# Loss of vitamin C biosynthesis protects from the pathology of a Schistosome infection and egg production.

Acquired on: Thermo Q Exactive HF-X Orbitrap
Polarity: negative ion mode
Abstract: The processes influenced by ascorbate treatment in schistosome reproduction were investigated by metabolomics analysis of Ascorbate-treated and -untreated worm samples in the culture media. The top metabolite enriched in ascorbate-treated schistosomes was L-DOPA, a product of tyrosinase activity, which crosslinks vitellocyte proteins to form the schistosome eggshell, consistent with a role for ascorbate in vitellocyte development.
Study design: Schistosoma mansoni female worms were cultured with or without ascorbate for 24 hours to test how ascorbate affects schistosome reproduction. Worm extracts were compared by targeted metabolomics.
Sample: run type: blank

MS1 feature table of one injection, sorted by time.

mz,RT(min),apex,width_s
111.009,5.79,1.7e5,53
179.029,5.79,1.7e5,11
135.895,5.79,1.7e5,8
243.088,5.79,1.6e5,13
173.057,5.79,1.5e5,14
158.871,5.79,1.2e5,16
87.010,5.79,9.0e4,6
122.976,5.79,8.1e4,7
112.004,5.79,8.0e4,16
210.077,5.79,7.8e4,10
78.919,5.81,1.7e6,5
80.917,5.81,1.6e6,5
94.925,5.81,1.6e6,3
259.130,5.81,1.2e6,11
245.114,5.81,9.2e5,11
229.083,5.81,5.3e5,14
232.094,5.81,4.9e5,16
332.147,5.81,4.3e5,9
227.104,5.81,3.2e5,13
340.998,5.81,3.0e5,5
140.072,5.81,1.9e5,23
120.897,5.81,1.8e5,9
215.093,5.81,1.5e5,13
221.082,5.81,1.4e5,10
148.895,5.81,1.4e5,13
185.082,5.81,1.4e5,42
192.088,5.81,1.1e5,9
139.015,5.81,1.0e5,9
189.077,5.81,9.9e4,9
113.036,5.81,8.8e4,30
173.009,5.81,8.5e4,14
353.009,5.81,8.5e4,6
118.900,5.82,4.8e5,13
151.890,5.82,3.5e5,14
313.021,5.82,3.3e5,13
215.033,5.82,3.2e5,11
157.051,5.82,2.0e5,47
131.046,5.82,1.9e5,11
228.099,5.82,1.8e5,6
171.041,5.82,1.5e5,14
359.076,5.82,1.5e5,9
201.077,5.82,1.3e5,15
125.097,5.82,1.2e5,14
116.025,5.82,1.1e5,17
255.225,5.82,1.1e5,15
283.192,5.82,1.0e5,15
316.152,5.82,1.0e5,11
159.103,5.82,1.0e5,7
161.057,5.84,5.1e5,10
239.004,5.84,2.4e5,9
156.043,5.84,2.2e5,6
437.053,5.84,2.0e5,8
229.072,5.84,1.7e5,14
278.055,5.84,1.7e5,8
417.180,5.84,1.3e5,13
153.887,5.84,1.2e5,7
96.952,5.84,1.0e5,9
217.030,5.84,1.0e5,10
158.040,5.84,7.5e4,8
150.032,5.84,7.4e4,11
118.051,5.86,3.2e5,10
276.932,5.86,3.0e5,14
257.925,5.86,2.6e5,14
168.975,5.86,2.2e5,6
327.181,5.86,2.1e5,19
282.208,5.86,1.9e5,14
241.094,5.86,1.9e5,13
290.088,5.86,1.8e5,14
159.066,5.86,1.7e5,30
132.923,5.86,1.6e5,7
256.060,5.86,1.5e5,9
237.160,5.86,1.5e5,9
234.931,5.86,1.5e5,8
154.937,5.86,1.3e5,11
165.983,5.86,1.2e5,5
238.109,5.86,1.2e5,16
300.749,5.86,1.1e5,10
186.986,5.86,1.1e5,7
167.979,5.86,1.1e5,5
419.043,5.86,1.0e5,6
92.911,5.86,1.0e5,7
116.928,5.86,9.7e4,9
200.068,5.86,9.4e4,7
333.916,5.86,8.1e4,11
177.860,5.86,7.4e4,7
185.989,5.86,7.2e4,7
150.041,5.86,6.8e4,5
126.056,5.86,6.5e4,17
321.987,5.86,6.2e4,11
275.935,5.86,6.2e4,15
196.065,5.88,9.9e5,14
135.945,5.88,7.9e5,17
152.939,5.88,5.6e5,10
243.062,5.88,4.4e5,9
137.940,5.88,3.3e5,16
166.980,5.88,2.8e5,6
232.925,5.88,2.8e5,6
251.945,5.88,2.7e5,8
286.912,5.88,2.7e5,7
302.928,5.88,2.6e5,9
311.169,5.88,2.4e5,31
309.171,5.88,2.3e5,15
224.166,5.88,2.2e5,14
176.961,5.88,1.6e5,11
153.031,5.88,1.5e5,18
83.025,5.88,1.4e5,10
278.938,5.88,1.3e5,6
78.959,5.88,1.2e5,7
328.925,5.88,1.1e5,8
232.013,5.88,1.0e5,17
180.860,5.88,9.7e4,10
98.969,5.88,8.9e4,16
154.051,5.88,7.5e4,18
211.931,5.88,7.1e4,10
348.888,5.88,6.9e4,5
198.954,5.90,1.7e6,9
108.902,5.90,1.7e6,13
167.021,5.90,1.4e6,13
110.899,5.90,1.2e6,11
252.942,5.90,9.4e5,9
210.932,5.90,6.5e5,15
174.964,5.90,4.7e5,11
197.958,5.90,4.7e5,8
169.098,5.90,4.6e5,11
312.908,5.90,4.3e5,10
164.039,5.90,4.2e5,9
254.939,5.90,4.2e5,8
128.892,5.90,2.5e5,8
325.184,5.90,2.4e5,32
216.043,5.90,1.9e5,8
277.071,5.90,1.8e5,11
132.946,5.90,1.7e5,10
209.934,5.90,1.6e5,10
355.919,5.90,1.6e5,7
253.942,5.90,1.5e5,10
186.114,5.90,1.5e5,15
301.932,5.90,1.5e5,7
200.951,5.90,1.4e5,6
152.872,5.90,1.4e5,13
242.176,5.90,1.3e5,16
202.083,5.90,1.3e5,13
215.056,5.90,1.1e5,15
304.016,5.90,1.1e5,11
144.067,5.90,1.1e5,16
70.946,5.90,1.1e5,7
242.961,5.90,1.0e5,6
156.067,5.90,9.6e4,28
311.912,5.90,9.5e4,8
434.893,5.90,8.9e4,6
146.082,5.90,8.4e4,6
112.015,5.90,6.9e4,17
72.009,5.90,6.9e4,19
125.036,5.90,6.7e4,70
258.921,5.92,1.1e6,14
330.919,5.92,1.1e6,14
156.043,5.92,2.6e5,6
329.923,5.92,2.6e5,14
130.889,5.92,2.6e5,8
356.915,5.92,2.3e5,9
191.056,5.92,2.0e5,15
199.954,5.92,1.9e5,8
346.891,5.92,1.8e5,7
406.902,5.92,1.8e5,11
162.842,5.92,1.7e5,7
380.905,5.92,1.6e5,9
164.839,5.92,1.6e5,8
165.041,5.92,1.5e5,17
224.040,5.92,1.4e5,9
293.176,5.92,1.4e5,14
339.200,5.92,1.2e5,34
173.968,5.92,1.2e5,9
297.153,5.92,1.2e5,18
573.115,5.92,1.2e5,10
72.943,5.92,1.1e5,9
132.886,5.92,9.6e4,5
163.040,5.92,9.4e4,19
236.105,5.92,8.9e4,5
234.981,5.92,8.3e4,23
319.990,5.92,8.0e4,10
123.056,5.92,7.5e4,71
165.075,5.92,7.1e4,30
413.168,5.92,6.9e4,6
178.859,5.92,6.3e4,6
151.026,5.94,1.1e6,18
229.135,5.94,3.2e5,22
239.044,5.94,2.6e5,9
385.975,5.94,2.6e5,41
259.921,5.94,1.8e5,10
308.116,5.94,1.8e5,21
239.067,5.94,1.7e5,6
112.896,5.94,1.5e5,15
286.772,5.94,1.1e5,10
166.861,5.94,1.0e5,11
241.041,5.94,9.9e4,8
191.067,5.94,7.7e4,11
241.145,5.94,7.4e4,24
282.778,5.94,7.2e4,10
146.867,5.94,6.0e4,5
351.102,5.94,5.7e4,15
130.957,5.96,1.2e6,9
